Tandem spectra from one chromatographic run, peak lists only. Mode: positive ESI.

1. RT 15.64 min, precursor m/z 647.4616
m/z;intensity
117.0918;129
133.0919;161
141.1673;138
166.0930;161
231.1340;156
258.1449;147
313.2816;131
325.2220;168
327.2335;250
359.1811;143
401.2669;140
413.3014;189
431.2685;131
442.3244;175
532.6558;131
627.6790;133
629.0941;138
644.1069;138
644.4387;222
644.7772;166
645.1050;250
647.4548;1000

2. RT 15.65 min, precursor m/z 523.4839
m/z;intensity
132.0248;55
139.0713;63
210.9700;53
211.1635;58
215.0403;58
216.9275;109
234.2407;70
252.8851;148
273.1560;81
285.0643;71
286.8189;67
297.2472;106
311.2612;59
316.2116;64
319.0599;56
322.0031;77
351.0859;53
354.2776;57
367.8332;90
393.2245;64
520.3109;89
523.4825;1000

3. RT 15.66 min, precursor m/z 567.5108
m/z;intensity
158.9689;325
212.0081;81
226.9559;238
240.0352;150
268.2682;88
295.0973;88
297.2526;96
323.2707;76
341.2703;79
342.2919;76
362.9430;87
367.1854;130
373.2382;88
399.3064;81
439.8493;107
444.4974;90
525.3561;107
563.4756;81
565.4119;123
565.4995;137
565.5773;81
567.5105;1000

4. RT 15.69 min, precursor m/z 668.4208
m/z;intensity
124.0702;92
167.0926;100
199.1923;86
226.9374;106
233.1651;92
279.1823;89
315.2551;89
387.1883;92
399.2850;109
459.2094;102
467.2780;96
546.6345;113
581.2971;98
583.3549;107
620.0557;117
620.1201;93
631.4321;109
643.6984;96
648.3955;100
664.7717;105
666.7925;106
668.4286;1000

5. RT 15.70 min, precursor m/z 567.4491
m/z;intensity
75.0368;95
158.9535;162
162.9967;89
171.1119;100
226.9316;142
228.9382;82
240.2291;97
242.2304;77
242.9231;83
268.2432;95
295.9294;108
296.2714;94
298.2145;97
299.2383;79
324.2921;79
341.2364;105
343.2003;92
371.1919;80
564.3285;79
565.4290;118
565.5036;127
567.4514;1000

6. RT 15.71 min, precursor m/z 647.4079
m/z;intensity
117.0800;104
141.1534;94
198.9833;95
255.0035;156
323.2125;106
432.2584;97
435.0815;92
478.4906;94
537.2875;130
571.3008;107
612.3490;107
621.3811;104
624.4095;114
629.0623;104
629.3814;101
643.7215;133
644.0535;104
644.3815;230
644.6373;152
644.7264;132
645.0565;206
647.4113;1000

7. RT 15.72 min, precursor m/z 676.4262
m/z;intensity
158.9568;196
201.0861;196
257.1654;208
272.1756;196
313.1855;223
330.2076;193
331.8458;211
415.2351;208
595.3174;211
595.8365;196
653.3926;235
654.0482;202
668.4570;208
672.7343;342
672.8325;205
673.0714;309
673.4018;339
674.0635;266
674.3776;321
674.4263;199
674.7157;239
676.4256;1000

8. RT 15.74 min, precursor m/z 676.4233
m/z;intensity
151.0703;136
199.0787;263
205.1286;183
257.1730;128
257.2240;132
266.2666;132
387.2083;279
462.9489;136
468.2932;147
533.2868;155
595.3856;134
634.0378;134
634.3682;157
653.3912;322
657.4181;141
659.3970;132
671.3472;141
672.7502;128
673.0574;228
673.7355;220
674.4115;134
676.4304;1000

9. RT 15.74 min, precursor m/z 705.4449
m/z;intensity
121.1016;132
142.1636;154
158.9894;128
199.0843;163
226.9332;183
227.0477;140
230.9641;130
301.8817;126
330.2185;134
639.9274;165
655.3862;128
658.7360;148
663.0516;142
663.7274;154
668.4343;144
681.7457;124
702.4131;207
702.7614;260
703.0695;220
703.4174;205
703.9390;132
705.4417;1000

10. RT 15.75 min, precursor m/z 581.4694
m/z;intensity
101.0867;81
117.0865;70
133.0800;90
143.0894;88
162.0340;88
187.0984;103
193.0004;88
202.1220;70
212.2641;91
214.0604;70
244.9553;93
287.1195;75
343.1990;78
367.1555;81
401.7399;76
408.0794;75
491.3770;79
579.3090;332
579.4456;120
579.5068;76
579.5963;75
581.4683;1000

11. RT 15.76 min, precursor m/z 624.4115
m/z;intensity
197.7805;58
199.1945;75
226.9619;54
240.1414;62
256.1873;67
301.1991;57
393.9534;71
413.9514;73
475.9753;63
476.9831;92
477.9626;141
478.9562;68
480.7981;56
516.8497;59
539.9780;205
558.9769;65
620.3994;53
621.9949;1000
622.0680;90
622.1483;70
622.4062;53
624.4111;723

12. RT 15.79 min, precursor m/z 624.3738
m/z;intensity
131.9373;63
216.9020;58
247.9014;77
248.9466;65
257.2451;56
265.9182;64
289.9037;84
311.9039;104
329.9193;74
347.1506;58
393.9197;87
411.9259;72
475.9361;64
477.9305;179
478.9350;72
526.2784;58
539.9440;295
556.6443;65
560.1812;64
620.0874;66
621.9573;1000
624.3777;588

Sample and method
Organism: Homo sapiens
Instrument: maXis
Sample: material: gastrointestinal mucosal biopsy or stool; method: aqueous extract, maXis
Title: Human dataset
Keywords: Human, Gastrointestinal tract
